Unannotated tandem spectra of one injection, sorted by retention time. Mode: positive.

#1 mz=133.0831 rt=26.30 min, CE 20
#m/z	Int. %
55.0534	100
40.8096	75
48.1788	75
48.5833	75
60.7022	75
63.5915	75
66.5299	75
66.9228	75
84.3232	75
101.1550	75
101.4904	75
102.9348	75
119.6826	75

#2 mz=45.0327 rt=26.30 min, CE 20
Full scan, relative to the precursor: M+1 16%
#m/z	Int. %
43.1207	100

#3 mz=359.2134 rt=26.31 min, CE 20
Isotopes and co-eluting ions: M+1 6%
#m/z	Int. %
359.2181	100
176.8707	66
57.0688	60
231.9899	56
243.0836	45
194.9179	39
193.1928	34
55.9372	30
288.8455	15
165.0901	12
164.0678	10
166.0669	10
218.7921	10

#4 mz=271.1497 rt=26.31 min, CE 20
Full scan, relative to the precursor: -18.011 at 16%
#m/z	Int. %
132.9024	100
204.9443	94
102.9457	76
131.9799	64
136.9498	20
95.9256	18
124.0654	18
209.1777	18
225.7844	18
260.9210	18
269.0363	18

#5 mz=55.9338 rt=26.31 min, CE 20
#m/z	Int. %
45.8799	100

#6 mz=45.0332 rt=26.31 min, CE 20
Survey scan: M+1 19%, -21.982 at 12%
#m/z	Int. %
43.3936	100

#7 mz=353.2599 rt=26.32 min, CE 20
#m/z	Int. %
71.0844	100
233.8309	59
56.9642	36
51.9379	33
330.0071	28
77.0351	25
46.0367	20
91.0538	9
99.9477	9
99.9697	9
113.1124	9
159.0179	9
213.8591	9
256.0592	9
278.7801	9
296.3313	9
307.2691	9

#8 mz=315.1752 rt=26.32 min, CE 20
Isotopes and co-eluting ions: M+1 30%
#m/z	Int. %
57.0698	100
140.9816	92
209.9352	88
166.9304	78
237.0068	41
136.0468	37
42.0132	18
65.9058	18
90.0398	18
97.8750	18
192.2365	18
242.9103	18
261.9375	18
286.1100	18
300.0496	18
300.8669	18
309.3361	18

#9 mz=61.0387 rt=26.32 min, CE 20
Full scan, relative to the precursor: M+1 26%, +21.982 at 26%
#m/z	Int. %
41.2647	100
51.9991	100

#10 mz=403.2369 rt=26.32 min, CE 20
#m/z	Int. %
67.0527	100
248.9563	85
403.2372	70
228.8918	64
344.8317	57
79.8691	19
87.9346	19
148.0512	19
166.2006	19
252.1233	19
387.0455	19
398.8377	19

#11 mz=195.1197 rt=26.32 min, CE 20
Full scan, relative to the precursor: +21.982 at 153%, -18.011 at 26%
#m/z	Int. %
45.0321	100
47.0391	26
72.9694	26
80.8723	26
83.9512	26
129.1156	26

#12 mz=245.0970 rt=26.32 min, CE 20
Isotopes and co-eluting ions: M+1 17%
#m/z	Int. %
57.0685	100
181.9059	30
196.0029	30

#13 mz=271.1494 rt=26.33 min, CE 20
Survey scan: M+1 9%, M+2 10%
#m/z	Int. %
44.0491	100
130.9780	79
254.2468	71
143.0810	66
245.9553	64
185.9479	52
204.9415	52
122.0654	50
189.0034	40
89.0820	17
93.8617	16
95.9010	16
126.0903	16
130.9617	16
144.9523	16
197.0650	16
231.8756	16

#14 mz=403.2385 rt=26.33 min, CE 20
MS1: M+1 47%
#m/z	Int. %
403.2429	100
46.0643	56
183.0669	48
297.2737	29
215.8243	28
42.9711	10
63.9932	10
122.9300	10
137.9006	10
169.9007	10
246.7344	10
270.7094	10
307.0790	10
360.9339	10
375.3603	10
375.9726	10
396.7124	10

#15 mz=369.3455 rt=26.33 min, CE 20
#m/z	Int. %
45.0333	100
227.1244	78
61.0384	72
121.0643	58
205.1917	56
107.0849	53
133.0855	51
183.0987	45
306.2092	44
268.9791	42
283.1697	37
248.9310	32
300.9628	26
233.2214	19
338.1084	13
103.0768	12
126.8822	12
188.0493	12

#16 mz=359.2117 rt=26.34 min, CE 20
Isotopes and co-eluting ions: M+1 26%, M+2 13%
#m/z	Int. %
227.9721	100
137.1081	38
205.7593	38
247.1296	38
262.0546	38
330.2532	38

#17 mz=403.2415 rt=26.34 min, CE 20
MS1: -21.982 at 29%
#m/z	Int. %
403.2356	100
61.0372	56
364.9799	34
79.8691	14
136.9443	14
157.0145	14
217.1701	14
258.9698	14
261.3274	14
273.7461	14
277.1659	14
341.1266	14
357.6657	14
367.2769	14

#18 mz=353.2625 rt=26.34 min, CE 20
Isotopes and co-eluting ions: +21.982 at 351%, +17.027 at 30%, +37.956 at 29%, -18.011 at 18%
#m/z	Int. %
43.0530	100
61.0384	46
165.0858	40
105.9338	35
196.9697	32
294.0638	31
353.2593	31
121.0630	21
58.9034	9
70.9813	9
76.9493	9
92.0026	9
122.9440	9
124.0654	9
176.9208	9
186.9474	9
219.9748	9
225.7892	9

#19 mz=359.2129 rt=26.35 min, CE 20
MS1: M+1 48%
#m/z	Int. %
359.2164	100
70.0716	79
45.0374	62
113.0523	49
43.0526	13
73.9460	13
277.0194	13
279.7887	13
312.3566	13
355.2976	13

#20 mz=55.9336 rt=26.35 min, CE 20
#m/z	Int. %
55.9334	100
44.8825	26
47.0800	26
54.3438	26

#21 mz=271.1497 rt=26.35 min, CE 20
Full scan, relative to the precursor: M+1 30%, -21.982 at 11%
#m/z	Int. %
55.0553	100
184.9622	64
46.0279	54
150.9997	47
120.9516	41
213.1581	40
132.8571	13
203.9910	13
238.1255	13
259.0153	13

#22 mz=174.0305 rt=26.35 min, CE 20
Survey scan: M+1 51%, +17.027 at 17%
#m/z	Int. %
43.3108	100
73.0432	100
98.1333	100
104.7301	100
136.7108	100
146.2096	100
151.4208	100
155.3449	100
166.6386	100

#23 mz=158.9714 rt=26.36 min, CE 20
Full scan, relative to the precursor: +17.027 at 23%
#m/z	Int. %
56.9419	100
55.9360	78
57.9338	62
50.9078	28
98.0617	28
118.0376	28
148.0359	28
156.0667	28

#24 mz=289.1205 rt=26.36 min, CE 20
#m/z	Int. %
72.9346	100
182.0204	52
188.9950	43
229.0789	38
234.8892	35
57.9353	21
49.9413	11
85.9474	11
94.0384	11
105.9044	11
135.8961	11
138.8176	11
147.1805	11
205.9668	11

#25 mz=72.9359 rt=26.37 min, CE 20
#m/z	Int. %
55.9328	100
56.6314	41
61.6982	41
65.9492	41

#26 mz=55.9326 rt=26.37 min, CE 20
#m/z	Int. %
55.9347	100
55.9457	34

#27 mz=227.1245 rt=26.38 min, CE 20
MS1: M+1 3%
#m/z	Int. %
45.0332	100
43.9836	17
52.0762	17
63.9819	17
117.9386	17
118.9341	17
137.9486	17
165.1002	17
202.7717	17

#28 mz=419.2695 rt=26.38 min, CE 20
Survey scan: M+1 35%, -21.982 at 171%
#m/z	Int. %
419.2696	100
262.9738	51
43.9691	8
53.0562	8
82.0155	8
127.9183	8
166.9796	8
173.8072	8
258.1005	8
300.2184	8
313.8473	8
320.0647	8
381.0363	8
383.2669	8

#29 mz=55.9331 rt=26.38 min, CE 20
#m/z	Int. %
55.9345	100
47.4452	30
51.8903	30

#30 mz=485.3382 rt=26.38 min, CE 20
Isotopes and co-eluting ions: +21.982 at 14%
#m/z	Int. %
45.0330	100
398.2891	77
323.9181	54
332.1322	54
360.2063	52
291.2264	41
307.2227	38
422.1452	18
42.9969	16
78.1007	16
122.0672	16
137.8821	16
205.0520	16
229.0934	16
240.9570	16
248.9539	16
249.9692	16
259.1317	16

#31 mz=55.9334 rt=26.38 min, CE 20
#m/z	Int. %
55.9334	100
45.1483	29

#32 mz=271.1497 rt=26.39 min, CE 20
#m/z	Int. %
228.1305	100
41.0379	93
121.0738	93
229.0504	72
113.9731	60
210.8789	47
168.9497	45
73.0370	36
248.1238	17
136.8689	16
142.0547	16

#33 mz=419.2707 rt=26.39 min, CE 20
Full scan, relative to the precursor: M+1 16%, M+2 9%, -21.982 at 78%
#m/z	Int. %
419.2713	100
360.1676	44
68.9593	10
166.0163	10
204.2605	10
294.9045	10
304.7451	10
319.7133	10
324.8542	10
350.0496	10
355.0784	10

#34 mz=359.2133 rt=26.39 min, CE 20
#m/z	Int. %
209.9359	100
44.0692	38
52.9006	38
102.0295	38
112.0701	38
182.1307	38
196.8312	38
203.9237	38
270.7560	38
300.3437	38
312.3427	38
320.2250	38

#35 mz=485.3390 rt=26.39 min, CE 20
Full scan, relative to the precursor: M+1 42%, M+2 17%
#m/z	Int. %
45.0330	100
427.3046	81
133.0834	52
62.8890	21
107.0104	21
150.1393	21
195.0974	21
197.9839	21
204.2111	21
277.1868	21
332.7256	21
342.1084	21
365.2796	21
400.3458	21
443.0920	21
464.4580	21

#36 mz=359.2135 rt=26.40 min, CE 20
#m/z	Int. %
45.0323	100
315.9193	52
174.8817	40
359.2158	40
182.8648	39
208.8976	38
240.0794	37
163.9774	26
77.0360	21
94.0994	11
109.8746	11
149.9313	11
150.1123	11
168.9841	11
194.0713	11
218.9084	11
222.9452	11
229.0696	11

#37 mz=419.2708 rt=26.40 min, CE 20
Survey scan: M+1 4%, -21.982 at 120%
#m/z	Int. %
419.2679	100
276.8155	31
83.0077	26
321.8860	20
60.0501	6
66.0054	6
95.0808	6
116.0888	6
119.9544	6
139.9458	6
181.9187	6
197.8601	6
223.0767	6
254.1213	6
273.8839	6
293.1231	6
296.9268	6
331.2565	6

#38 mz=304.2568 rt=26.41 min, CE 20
#m/z	Int. %
216.9291	100
208.1156	55
179.9441	17
41.0520	15
60.9277	15
64.0812	15
98.1053	15
99.0822	15
151.8543	15
181.8381	15
226.0349	15
243.9181	15
248.8696	15
293.8690	15

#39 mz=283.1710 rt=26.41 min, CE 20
#m/z	Int. %
45.0327	100
55.0167	29
41.0370	28
97.1003	27
240.0818	17
237.0357	14
152.0543	11
139.1086	10
242.0368	10
51.9991	4
67.9968	4
79.0369	4
99.8346	4
105.8446	4
116.5770	4
118.1059	4
128.9300	4
130.5807	4

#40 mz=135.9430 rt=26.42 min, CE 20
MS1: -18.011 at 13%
#m/z	Int. %
45.8118	100
53.7200	100
70.9058	100
105.1939	100
107.3195	100
116.1972	100
122.6131	100
131.5307	100

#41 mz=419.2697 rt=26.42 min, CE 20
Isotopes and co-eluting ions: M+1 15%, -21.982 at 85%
#m/z	Int. %
419.2715	100
61.0396	57
135.0014	48
304.0534	46
342.8909	42
258.0089	40
341.2339	26
325.8268	22
282.2126	11
49.9524	10
63.0212	10
145.9285	10
188.9600	10
224.9775	10
234.0443	10
235.7980	10
244.7485	10
260.2309	10

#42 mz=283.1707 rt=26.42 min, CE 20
#m/z	Int. %
45.0333	100
53.0380	30
57.0711	28
43.0600	24
149.1316	16
184.9690	14
56.9405	7
40.3671	4
42.4053	4
43.8805	4
58.4844	4
74.3100	4
84.1732	4
97.1796	4
103.9627	4
114.9536	4
145.4921	4
159.0654	4

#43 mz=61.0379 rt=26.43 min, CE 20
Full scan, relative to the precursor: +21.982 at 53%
#m/z	Int. %
43.9825	100
42.6677	32
46.0846	32
49.9946	32
53.3152	32
56.2064	32

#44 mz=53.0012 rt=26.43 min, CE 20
#m/z	Int. %
53.0015	100
49.7327	33

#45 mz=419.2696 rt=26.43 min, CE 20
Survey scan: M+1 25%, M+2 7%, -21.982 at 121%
#m/z	Int. %
419.2712	100
334.1666	74
359.2065	59
61.0384	44
226.8628	21
345.8618	19
66.0833	12
88.0083	12
92.1127	12
96.8762	12
182.1647	12
191.9271	12
195.0777	12
226.0112	12
233.1842	12
233.9673	12
298.3206	12
302.7564	12

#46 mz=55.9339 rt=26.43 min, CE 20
#m/z	Int. %
55.9333	100
51.5648	6
53.0173	6

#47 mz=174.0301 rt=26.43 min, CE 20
#m/z	Int. %
42.0387	100
89.9384	100
113.0740	100
149.0320	100

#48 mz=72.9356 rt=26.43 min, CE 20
#m/z	Int. %
55.9322	100
56.9335	62
61.2767	21
70.3998	21

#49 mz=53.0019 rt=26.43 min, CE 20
#m/z	Int. %
53.0002	100
43.0546	47
43.4847	47
45.1251	47
51.4114	47

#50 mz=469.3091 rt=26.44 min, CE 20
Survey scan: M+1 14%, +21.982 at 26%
#m/z	Int. %
228.8790	100
354.9126	73
44.0504	22
66.9408	22
75.9927	22
149.8159	22
241.7823	22
263.9076	22
268.7476	22
357.1011	22
441.9018	22
458.2262	22
467.4368	22

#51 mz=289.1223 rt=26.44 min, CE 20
#m/z	Int. %
71.9313	100
131.0856	97
102.9462	54
247.9063	53
198.9336	39
131.9059	15
136.8616	15
137.9486	15
165.8118	15
170.0687	15
189.8598	15

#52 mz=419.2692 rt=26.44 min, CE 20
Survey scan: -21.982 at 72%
#m/z	Int. %
419.2693	100
284.2599	29
359.2105	28
53.9668	6
88.1189	6
90.9069	6
137.8563	6
146.1868	6
149.8313	6
168.9841	6
204.1347	6
247.9976	6
355.8666	6

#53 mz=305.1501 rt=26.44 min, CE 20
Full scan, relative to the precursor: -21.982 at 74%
#m/z	Int. %
45.0332	100
153.8836	62
305.1512	33
48.9081	16
75.9817	16
215.9835	16
222.9452	16
269.7896	16
285.6874	16

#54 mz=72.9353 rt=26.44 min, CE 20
#m/z	Int. %
55.9335	100
54.3832	32

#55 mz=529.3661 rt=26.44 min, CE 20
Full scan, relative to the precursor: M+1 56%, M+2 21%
#m/z	Int. %
316.1660	100
45.0332	84
195.8836	67
255.1515	62
165.0898	45
293.8209	32
87.9494	13
92.1006	13
126.0903	13
150.1662	13
241.8019	13
268.8558	13
279.0085	13
301.7399	13
388.0387	13
422.0999	13
520.7947	13

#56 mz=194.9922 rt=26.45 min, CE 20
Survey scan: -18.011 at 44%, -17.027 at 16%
#m/z	Int. %
138.0615	100
81.9604	83
56.0481	27
56.0557	17
77.9591	17
85.0145	17
125.0899	17
151.1115	17

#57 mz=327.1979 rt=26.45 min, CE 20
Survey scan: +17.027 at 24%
#m/z	Int. %
79.9830	100
89.0569	56
148.9840	51
103.0723	50
132.9009	47
55.9340	25
272.3151	14
113.0974	12
133.8336	12
159.0179	12
160.0343	12
299.6958	12

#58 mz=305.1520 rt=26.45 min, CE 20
#m/z	Int. %
55.9333	100
173.0285	76
128.9620	55
305.1502	29
73.0835	16
119.0833	16
129.1585	16
149.0877	16
187.9243	16
198.7875	16
210.1426	16
224.2049	16
234.8384	16
255.1546	16
273.3275	16

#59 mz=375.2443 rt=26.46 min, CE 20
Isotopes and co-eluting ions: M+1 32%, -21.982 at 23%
#m/z	Int. %
375.2466	100
107.0673	22
339.0045	12
292.8965	11
248.9889	8
52.9990	3
71.0104	3
137.1670	3
150.8295	3
170.1630	3
174.0352	3
198.8385	3
203.9170	3
249.9916	3
274.9566	3
287.2409	3
324.0672	3
355.2028	3

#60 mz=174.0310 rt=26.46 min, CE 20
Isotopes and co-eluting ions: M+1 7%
#m/z	Int. %
57.0688	100
138.9620	93
73.0970	20
88.9485	20
95.0287	20
104.0621	20
123.9674	20
140.9628	20

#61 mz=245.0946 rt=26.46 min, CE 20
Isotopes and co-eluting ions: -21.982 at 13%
#m/z	Int. %
57.0685	100
203.0675	67
47.7239	11
48.1472	11
52.6540	11
54.8199	11
57.6961	11
68.4278	11
104.5629	11
112.8067	11
113.2211	11
118.5025	11
120.5974	11
146.5633	11
161.1058	11
161.6289	11
221.4762	11
228.6891	11

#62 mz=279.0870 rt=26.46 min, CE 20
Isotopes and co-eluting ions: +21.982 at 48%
#m/z	Int. %
56.9410	100
135.9438	54
178.9961	50
172.9837	44
141.9703	35
279.0870	35
118.9379	34
201.0436	34
97.9297	29
176.9799	28
115.9548	24
191.0089	23
177.9881	13
57.9890	6
59.8943	6
60.9461	6
89.0494	6
123.0730	6

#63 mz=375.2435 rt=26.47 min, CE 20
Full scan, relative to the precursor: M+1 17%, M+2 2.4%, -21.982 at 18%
#m/z	Int. %
375.2455	100
259.9187	11
227.9453	10
248.9486	9
312.2914	4
178.2110	3
229.1457	3
272.9561	3
274.2274	3
287.1184	3
324.3785	3
342.8007	3

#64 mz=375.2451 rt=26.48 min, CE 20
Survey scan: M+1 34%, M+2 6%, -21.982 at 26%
#m/z	Int. %
375.2459	100
167.9293	20
113.9696	19
313.9055	17
232.0193	16
111.8472	4
184.8217	4
194.8999	4
225.1095	4
232.0480	4
279.8728	4
310.8722	4
326.1303	4
337.8599	4
342.7774	4
347.6542	4
349.2826	4

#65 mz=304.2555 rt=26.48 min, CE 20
#m/z	Int. %
227.8934	100
145.0283	65
227.9641	63
148.9279	52
243.9587	36
106.9185	33
233.0115	16
59.9222	14
108.0502	14
161.9967	14
190.2195	14
215.7942	14
223.8473	14
265.9977	14

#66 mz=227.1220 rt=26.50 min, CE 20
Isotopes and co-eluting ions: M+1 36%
#m/z	Int. %
65.0371	100
46.0635	92
46.9023	24
60.0379	24
91.9077	24
92.0011	24
187.1796	24
196.8709	24
207.9248	24
210.0697	24
222.2511	24

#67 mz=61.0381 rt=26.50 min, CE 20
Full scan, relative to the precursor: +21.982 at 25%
#m/z	Int. %
41.6554	100
43.5615	100
58.2442	100

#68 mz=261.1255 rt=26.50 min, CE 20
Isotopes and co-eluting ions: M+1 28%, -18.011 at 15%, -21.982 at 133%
#m/z	Int. %
137.8704	100
99.8990	31
177.0798	31
201.2526	31

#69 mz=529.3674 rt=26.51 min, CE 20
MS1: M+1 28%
#m/z	Int. %
45.0312	100
134.0864	100
326.8568	83
71.0858	48
207.0974	26
82.9491	16
134.8683	16
154.8165	16
236.1843	16
326.6840	16
367.0540	16
374.1949	16
435.0825	16
437.3672	16
437.8176	16
442.4967	16
453.8494	16
497.6080	16

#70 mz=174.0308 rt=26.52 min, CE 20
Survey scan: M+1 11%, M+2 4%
#m/z	Int. %
55.9328	100
132.0850	53
148.9865	43
124.1354	8
133.1326	8

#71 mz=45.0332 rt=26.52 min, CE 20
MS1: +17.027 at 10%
#m/z	Int. %
40.2712	100
42.0132	100

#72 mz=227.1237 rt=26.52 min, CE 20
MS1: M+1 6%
#m/z	Int. %
67.0528	100
43.0525	84
152.9510	49
130.1464	18
141.0934	18
224.2755	18

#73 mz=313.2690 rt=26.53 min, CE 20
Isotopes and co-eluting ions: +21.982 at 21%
#m/z	Int. %
121.0618	100
98.9850	90
178.9759	75
202.9507	69
169.0004	18
172.0874	18
197.8557	18
278.9271	18
290.3152	18
298.7551	18
309.3002	18

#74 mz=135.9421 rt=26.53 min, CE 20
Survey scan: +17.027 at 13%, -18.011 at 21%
#m/z	Int. %
57.8395	100
58.1627	100
59.3118	100
80.4488	100
98.2626	100
98.4247	100
103.3962	100
110.0361	100
125.7217	100
131.1668	100

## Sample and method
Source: Homo sapiens
MS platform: Bruker TIMS tof MS
Preparation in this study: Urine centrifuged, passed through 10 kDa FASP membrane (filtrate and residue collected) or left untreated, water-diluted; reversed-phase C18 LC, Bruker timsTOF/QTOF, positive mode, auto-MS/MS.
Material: urine
Extract: untreated raw urine
Sample: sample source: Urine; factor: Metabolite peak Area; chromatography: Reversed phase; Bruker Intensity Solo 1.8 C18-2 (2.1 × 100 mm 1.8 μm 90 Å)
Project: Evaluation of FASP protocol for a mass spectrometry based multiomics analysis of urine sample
